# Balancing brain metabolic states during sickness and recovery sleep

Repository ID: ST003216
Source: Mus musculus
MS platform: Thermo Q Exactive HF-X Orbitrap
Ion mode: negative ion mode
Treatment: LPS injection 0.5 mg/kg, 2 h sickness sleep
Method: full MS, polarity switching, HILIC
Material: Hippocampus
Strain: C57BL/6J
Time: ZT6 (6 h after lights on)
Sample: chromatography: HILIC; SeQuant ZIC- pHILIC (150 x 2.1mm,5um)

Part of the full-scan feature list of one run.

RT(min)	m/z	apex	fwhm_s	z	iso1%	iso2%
0.16	93.0344	3.9e6	8	-	-	-
0.18	121.0294	4.3e6	5	-	-	-
0.20	87.0450	3.6e6	7	-	-	-
0.22	123.0215	4.8e5	17	-	-	-
0.26	128.0352	3.0e6	5	-	-	-
0.26	174.0406	2.4e6	6	-	-	-
0.28	93.0345	4.0e6	19	-	-	-
0.28	219.1752	3.8e6	8	-	-	-
0.28	87.0450	3.6e6	14	-	-	-
0.28	85.0294	7.8e5	21	-	-	-
0.34	121.0293	4.2e6	7	-	-	-
0.34	128.0351	3.0e6	8	-	-	-
0.35	174.0406	2.1e6	9	-	-	-
0.37	93.0344	3.7e6	5	-	-	-
0.43	93.0012	7.9e5	16	-	-	-
0.47	121.0293	4.3e6	14	-	-	-
0.51	106.0409	4.0e6	5	1	6	-
0.51	109.0406	9.4e5	5	-	-	-
0.51	112.0515	9.2e5	14	-	-	-
0.51	169.0980	8.4e5	46	-	-	-
0.51	107.0362	6.0e5	5	-	-	-
0.51	132.0565	3.8e5	5	-	-	-
0.53	128.0352	2.9e6	8	-	-	-
0.55	166.9935	1.1e6	27	-	-	-
0.56	93.0344	4.1e6	7	-	-	-
0.56	121.0294	4.0e6	6	-	-	-
0.60	123.0215	4.4e5	11	-	-	-
0.62	87.0450	3.6e6	6	-	-	-
0.62	174.0406	2.2e6	8	-	-	-
0.62	85.0294	8.0e5	10	-	-	-
0.62	76.9700	4.1e5	25	-	-	-
0.64	95.9800	4.4e5	13	-	-	-
0.68	121.0293	4.1e6	3	-	-	-
0.68	102.0559	4.9e5	21	-	-	-
0.70	123.0215	4.3e5	9	-	-	-
0.72	174.0406	2.3e6	7	-	-	-
0.75	121.0293	4.4e6	7	-	-	-
0.75	219.1752	3.7e6	27	-	-	-
0.75	87.0450	3.7e6	9	-	-	-
0.75	73.0294	2.9e6	37	-	-	-
0.81	112.0515	1.2e6	24	-	-	-
0.81	85.0294	7.6e5	14	1	6	-
0.87	123.0215	4.4e5	9	-	-	-
0.89	93.0345	4.2e6	18	-	-	-
0.91	93.0012	8.2e5	23	-	-	-
0.93	76.9700	4.0e5	17	-	-	-
0.95	171.1389	1.7e6	54	-	-	-
0.96	93.0345	4.1e6	13	-	-	-
1.00	96.9695	1.7e6	17	-	-	-
1.00	123.0215	4.4e5	10	-	-	-
1.02	84.0090	1.1e6	5	-	-	-
1.10	174.0406	2.3e6	9	-	-	-
1.10	112.0515	7.6e5	5	-	-	-
1.12	138.0195	3.6e6	19	-	-	-
1.12	106.0409	2.5e6	10	-	-	-
1.12	107.0362	3.2e5	13	-	-	-
1.17	73.0294	2.8e6	30	-	-	-
1.21	865.5033	9.3e5	7	1	41	-
1.23	473.2823	2.7e6	9	1	33	-
1.23	421.2264	2.2e6	10	1	22	-
1.23	353.2153	1.7e6	9	1	21	-
1.23	311.1547	3.7e5	10	-	-	-
1.23	321.2102	3.1e5	8	-	-	-
1.23	381.2315	3.1e5	10	-	-	-
1.25	506.9891	3.2e6	11	1	12	-
1.25	442.9931	2.5e6	11	1	11	-
1.25	323.1684	1.2e6	9	-	-	-
1.25	183.0104	1.1e6	9	-	-	-
1.25	81.2969	9.4e5	10	-	-	-
1.25	81.2977	7.6e5	10	-	-	-
1.25	412.9824	6.8e5	10	-	-	-
1.25	353.2000	6.6e5	9	-	-	-
1.25	367.2309	5.4e5	6	-	-	-
1.25	291.1999	5.3e5	9	-	-	-
1.25	84.8009	5.1e5	10	-	-	-
1.25	882.5304	4.6e5	6	-	-	-
1.25	84.8017	3.9e5	10	-	-	-
1.25	337.2052	3.9e5	10	-	-	-
1.25	358.2418	3.2e5	10	-	-	-
1.25	388.2525	3.1e5	18	-	-	-
1.25	410.2368	2.9e5	15	-	-	-
1.27	534.9841	4.5e6	12	1	12	-
1.27	87.0450	3.9e6	8	-	-	-
1.27	138.0195	3.8e6	6	-	-	-
1.27	416.7607	1.9e6	8	2	44	-
1.27	885.5512	1.8e6	8	1	52	23
1.27	309.1742	9.8e5	10	1	19	59
1.27	883.5350	9.6e5	8	1	50	-
1.27	77.7930	9.5e5	10	-	-	-
1.27	77.7937	8.1e5	10	-	-	-
1.27	279.1634	7.8e5	12	-	-	-
1.27	810.5303	7.8e5	8	1	58	-
1.27	857.5190	7.5e5	7	1	50	-
1.27	337.1840	7.1e5	10	1	23	-
1.27	66.2877	5.2e5	11	-	-	-
1.27	878.4984	5.2e5	8	1	50	-
1.27	277.1843	5.0e5	10	-	-	-
1.27	66.2883	5.0e5	8	-	-	-
1.27	832.5141	4.6e5	8	1	62	-
1.27	266.1474	4.6e5	10	-	-	-
